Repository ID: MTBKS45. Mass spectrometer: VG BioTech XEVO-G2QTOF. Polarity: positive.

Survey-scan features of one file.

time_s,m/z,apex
669,659.512,4.4e2
669,171.150,4.7e2
669,354.285,6.0e2
669,391.286,4.8e2
669,439.384,4.2e2
669,328.261,3.7e2
669,400.315,2.8e2
669,333.301,6.2e2
669,531.384,4.0e2
669,371.258,5.9e2
669,355.286,5.7e2
669,102.128,3.8e2
669,452.389,3.4e2
669,767.495,5.8e2
669,592.387,2.9e2
669,174.129,5.5e2
669,615.489,4.3e2
669,287.164,4.2e2
669,394.357,3.9e2
669,151.097,3.1e2
670,421.352,4.3e2
670,338.340,3.3e2
670,702.528,4.5e2
670,767.486,3.2e2
670,355.281,5.0e2
670,249.206,3.3e2
670,391.287,3.6e2
670,723.453,3.1e2
670,571.478,3.0e2
670,355.285,5.7e2
670,333.296,3.7e2
670,182.191,5.1e2
670,394.353,4.4e2
670,592.398,3.2e2
670,794.255,5.5e2
670,217.105,3.3e2
670,416.286,2.8e2
670,548.371,3.7e2
670,207.160,3.7e2
671,679.432,5.9e2
671,504.335,3.7e2
671,615.484,4.7e2
671,643.260,4.3e2
671,615.408,3.1e2
671,636.422,3.4e2
671,215.126,3.9e2
671,669.251,3.3e2
671,279.091,5.7e2
671,723.477,4.2e2
671,702.542,3.8e2
671,422.382,3.0e2
671,624.277,2.8e2
671,1279.499,6.1e2
671,661.229,4.8e2
671,416.286,3.2e2
671,174.131,5.7e2
671,653.261,4.7e2
671,354.289,3.6e2
671,615.496,3.3e2
671,130.159,3.0e2
672,1240.536,3.8e2
672,1279.475,3.8e2
672,378.331,3.1e2
672,1281.505,3.4e2
672,767.506,3.0e2
672,643.250,5.8e2
672,723.458,4.6e2
672,767.490,3.3e2
672,359.243,3.2e2
672,592.389,3.3e2
673,483.406,4.1e2
673,102.128,2.9e2
673,438.375,6.2e2
673,548.376,2.8e2
673,679.436,6.4e2
673,614.489,6.2e2
673,283.279,3.9e2
673,245.115,3.4e2
673,548.357,3.2e2
673,215.123,3.6e2
673,400.308,2.8e2
673,723.479,4.3e2
673,355.286,4.3e2
673,658.513,4.6e2
673,289.143,3.9e2
673,504.338,3.8e2
673,531.388,2.8e2
673,702.540,2.9e2
673,793.237,2.8e2
674,723.465,4.2e2
674,266.255,3.1e2
675,623.282,3.3e2
675,487.356,2.8e2
675,229.144,4.6e2
675,355.287,4.5e2
675,338.344,3.8e2
675,149.023,3.4e2
675,679.452,4.2e2
676,354.287,3.9e2
676,233.079,3.3e2
676,289.138,3.0e2
676,660.218,3.2e2
676,215.128,4.6e2
676,130.158,2.8e2
676,187.127,2.7e2
676,217.106,4.8e2
676,538.157,3.8e2
676,538.164,5.2e2
676,354.290,3.4e2
676,289.143,4.7e2
676,621.268,4.6e2
676,207.157,3.9e2
676,631.233,2.9e2
676,526.435,6.1e2
676,215.123,5.2e2
676,158.096,2.9e2
677,537.172,5.2e2
677,723.459,4.2e2
677,355.280,2.9e2
677,537.164,6.6e2
677,391.283,3.5e2
677,375.215,6.4e2
677,104.107,2.9e2
677,215.126,5.2e2
677,354.283,3.0e2
678,229.142,5.3e2
678,130.159,3.6e2
678,270.282,3.0e2
678,443.337,5.4e2
678,289.142,5.2e2
678,570.455,4.0e2
678,459.324,3.8e2
678,355.286,3.8e2
678,280.100,2.8e2
678,147.932,2.8e2
678,503.339,6.8e2
678,174.130,4.0e2
678,187.126,3.1e2
679,723.468,5.5e2
679,482.409,3.6e2
679,102.128,3.5e2
679,271.276,3.6e2
679,592.389,3.6e2
679,171.151,5.4e2
679,459.303,5.7e2
679,429.239,4.8e2
679,679.457,3.9e2
679,354.287,3.4e2
679,245.110,2.9e2
679,487.361,2.8e2
679,557.089,6.2e2
679,231.099,3.9e2
679,245.122,4.0e2
679,249.207,3.1e2
680,636.416,2.8e2
680,375.226,6.1e2
680,570.464,3.8e2
680,399.316,2.9e2
680,229.140,5.0e2
680,723.480,2.9e2
680,282.275,2.8e2
680,215.127,6.5e2
680,174.128,5.0e2
680,130.162,2.8e2
680,679.442,4.7e2
680,443.333,3.7e2
681,591.401,4.3e2
681,215.130,3.5e2
681,229.144,4.5e2
681,547.363,6.8e2
681,723.467,4.3e2
681,482.397,3.5e2
681,279.100,6.8e2
681,503.349,4.1e2
681,171.151,3.8e2
681,391.288,2.8e2
681,479.279,5.5e2
681,600.421,2.8e2
681,371.255,6.2e2
681,171.147,4.6e2
681,570.461,3.4e2
681,416.286,3.2e2
682,233.080,5.3e2
682,599.412,5.2e2
682,399.312,4.4e2
682,327.197,2.9e2
682,115.088,2.9e2
682,429.247,4.8e2
682,102.128,4.0e2
682,215.127,5.3e2
682,429.240,4.2e2
682,723.477,4.4e2
682,231.102,4.2e2
682,273.113,2.8e2
682,158.097,3.5e2
682,679.431,4.8e2
682,723.459,3.5e2
682,484.415,3.4e2
683,429.235,3.5e2
683,122.925,3.0e2
683,273.168,6.8e2
683,503.336,6.2e2
683,635.415,5.1e2
683,561.382,3.6e2
683,229.148,3.4e2
683,391.283,3.1e2
683,173.080,3.9e2
683,187.127,3.6e2
683,279.090,5.5e2
683,376.225,2.9e2
683,217.105,4.8e2
684,547.362,6.5e2
684,407.334,3.9e2
684,504.341,3.1e2
684,473.331,3.5e2
684,103.957,2.8e2
684,182.194,3.9e2
684,517.352,2.8e2
684,429.241,5.4e2
684,231.099,4.3e2
684,723.476,2.8e2
684,174.129,4.8e2
684,547.377,2.8e2
684,385.273,5.8e2
684,371.260,5.0e2
684,429.297,3.5e2
684,385.268,3.4e2
685,215.129,5.6e2
685,635.407,4.1e2
685,170.100,3.7e2
685,229.142,6.6e2
685,217.105,3.3e2
685,429.236,3.9e2
685,385.280,3.6e2
686,406.336,3.7e2
686,415.280,5.4e2
686,635.414,3.7e2
686,679.440,3.3e2
686,233.080,5.6e2
686,234.018,3.2e2
686,423.302,5.9e2
686,406.321,3.5e2
686,280.095,2.8e2
686,231.101,5.3e2
686,384.342,3.1e2
687,406.329,4.4e2
687,599.405,4.8e2
687,315.191,2.9e2
687,384.350,2.8e2
687,591.385,4.1e2
687,547.368,3.5e2
687,479.280,2.9e2
687,423.304,6.4e2
687,339.352,2.8e2
688,229.142,4.9e2
688,122.926,2.9e2
688,233.077,5.4e2
688,182.189,2.9e2
688,170.094,2.8e2
688,371.256,3.8e2
688,234.021,2.9e2
688,215.126,5.7e2
688,174.128,6.1e2
688,207.158,3.3e2
688,130.157,3.3e2
688,249.210,3.2e2
688,650.121,3.0e2
688,635.423,3.0e2
689,229.146,3.3e2
689,289.145,6.0e2
689,649.122,3.9e2
689,139.914,3.9e2
689,122.925,3.6e2
689,234.020,3.1e2
689,102.092,3.1e2
689,182.189,4.3e2
689,371.257,2.8e2
689,289.140,5.0e2
689,217.106,3.6e2
689,233.082,5.9e2
689,459.306,4.4e2
689,158.097,3.6e2
690,174.126,4.6e2
690,139.917,3.9e2
690,130.159,2.7e2
690,429.238,5.9e2
690,171.149,5.4e2
690,187.129,2.7e2
690,104.107,5.1e2
690,170.097,3.9e2
690,503.328,2.9e2
691,249.208,3.9e2
691,503.339,3.8e2
691,229.141,6.8e2
691,605.274,3.5e2
691,656.288,2.8e2
691,359.241,3.2e2
691,415.281,3.1e2
691,354.284,2.8e2
691,245.111,5.0e2
691,677.241,3.3e2
691,217.110,3.1e2
692,656.279,4.9e2
692,1214.558,4.2e2
692,621.281,3.9e2
692,1254.534,3.5e2
692,624.283,3.2e2
692,174.130,5.5e2
692,630.280,4.8e2
692,621.271,5.6e2
692,648.253,4.9e2
692,659.227,3.3e2
692,693.247,4.0e2
692,640.279,3.5e2
692,683.206,3.9e2
692,245.123,2.9e2
692,693.231,4.5e2
692,459.315,4.0e2
692,689.232,4.8e2
692,656.288,4.4e2
692,115.087,2.8e2
693,1253.568,4.3e2
693,1254.517,3.0e2
693,289.142,4.8e2
693,622.284,4.6e2
693,233.079,5.5e2
693,623.272,2.8e2
693,174.128,6.3e2
693,415.282,3.3e2
693,273.167,6.8e2
693,652.274,2.9e2
693,635.417,2.7e2
693,327.191,3.0e2
694,215.125,5.3e2
694,547.362,2.8e2
694,234.018,4.6e2
694,249.210,4.2e2
694,606.278,6.0e2
694,182.189,5.3e2
694,170.096,4.2e2
694,112.087,5.2e2
694,391.284,3.5e2
694,231.102,5.5e2
694,422.303,4.4e2
695,284.292,5.1e2
695,215.124,4.8e2
695,311.313,2.9e2
695,102.127,2.9e2
695,171.149,4.7e2
695,229.144,4.9e2
696,415.282,3.6e2
696,229.150,2.9e2
696,249.206,3.5e2
696,196.063,3.0e2
696,301.166,3.0e2
696,187.128,3.4e2
696,206.885,3.3e2
696,433.219,3.0e2
696,449.199,4.2e2
696,122.924,3.5e2
697,182.191,4.7e2
697,130.159,2.8e2
697,231.100,4.6e2
697,104.107,4.4e2
697,289.141,6.9e2
697,608.284,5.7e2
697,449.194,3.4e2
697,368.304,3.1e2
697,229.137,3.2e2
697,441.266,3.0e2
697,112.092,2.9e2
697,187.130,2.8e2
697,171.149,5.5e2
698,608.295,5.8e2
698,645.242,3.6e2
698,122.926,3.4e2
698,271.971,2.9e2
698,233.080,6.1e2
698,146.981,6.0e2
698,422.301,3.5e2
698,327.195,2.9e2
698,217.104,3.5e2
698,338.342,4.1e2
698,234.019,5.5e2
699,215.126,5.1e2
699,391.283,4.6e2
699,170.097,4.4e2
699,289.142,5.4e2
699,229.142,4.9e2
699,139.913,3.8e2
699,249.208,3.8e2
699,217.104,3.0e2
699,112.086,3.6e2
700,371.253,2.9e2
700,233.079,5.7e2
700,234.015,4.4e2
700,104.107,4.2e2
700,231.100,4.1e2
700,215.125,5.0e2
700,234.019,4.7e2
